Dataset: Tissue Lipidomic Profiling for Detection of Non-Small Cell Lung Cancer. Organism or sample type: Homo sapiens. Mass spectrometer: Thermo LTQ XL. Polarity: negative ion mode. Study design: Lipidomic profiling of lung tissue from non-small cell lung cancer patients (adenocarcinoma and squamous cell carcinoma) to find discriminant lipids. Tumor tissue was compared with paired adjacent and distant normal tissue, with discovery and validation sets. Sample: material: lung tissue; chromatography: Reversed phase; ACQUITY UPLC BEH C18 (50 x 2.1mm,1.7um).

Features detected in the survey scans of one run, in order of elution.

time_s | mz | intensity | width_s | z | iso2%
132 | 383.3170 | 1.2e5 | 8 | - | -
132 | 435.3483 | 1.0e5 | 8 | - | -
132 | 304.9142 | 8.8e4 | 10 | - | -
132 | 433.3326 | 8.0e4 | 10 | - | -
132 | 491.3745 | 7.4e4 | 5 | - | -
132 | 265.0545 | 6.9e4 | 10 | - | -
134 | 774.4935 | 2.7e5 | 8 | 1 | -
134 | 206.9722 | 1.7e5 | 157 | - | -
134 | 176.0456 | 1.6e5 | 98 | - | -
134 | 519.4060 | 9.7e4 | 10 | - | -
134 | 622.4094 | 8.9e4 | 14 | - | -
134 | 310.1316 | 8.3e4 | 14 | - | -
134 | 300.0887 | 7.9e4 | 28 | - | -
134 | 180.0558 | 6.8e4 | 190 | - | -
134 | 205.0513 | 6.4e4 | 38 | - | -
134 | 251.0573 | 6.2e4 | 68 | - | -
134 | 489.2779 | 6.0e4 | 15 | - | -
134 | 159.9746 | 5.4e4 | 17 | - | -
134 | 304.0554 | 5.2e4 | 11 | - | -
134 | 178.0248 | 4.8e4 | 22 | - | -
135 | 235.0626 | 2.0e5 | 17 | - | -
135 | 459.1297 | 1.2e5 | 8 | - | -
135 | 477.3042 | 1.0e5 | 12 | - | -
135 | 189.0568 | 9.6e4 | 17 | - | -
135 | 210.0303 | 8.7e4 | 26 | - | -
135 | 236.0574 | 8.2e4 | 139 | - | -
135 | 234.0780 | 7.6e4 | 26 | - | -
135 | 138.0297 | 5.5e4 | 47 | - | -
135 | 277.0733 | 5.2e4 | 10 | - | -
135 | 134.0235 | 4.8e4 | 22 | - | -
136 | 278.0929 | 2.9e5 | 19 | - | -
136 | 136.9981 | 9.2e4 | 35 | - | -
136 | 381.1743 | 8.4e4 | 8 | - | -
136 | 457.1289 | 8.4e4 | 5 | - | -
136 | 262.0735 | 5.9e4 | 34 | - | -
136 | 421.2269 | 5.9e4 | 13 | - | -
137 | 405.1084 | 5.4e5 | 28 | - | -
137 | 158.9745 | 3.8e5 | 23 | - | -
137 | 187.9411 | 1.8e5 | 11 | - | -
137 | 248.0823 | 1.4e5 | 17 | - | -
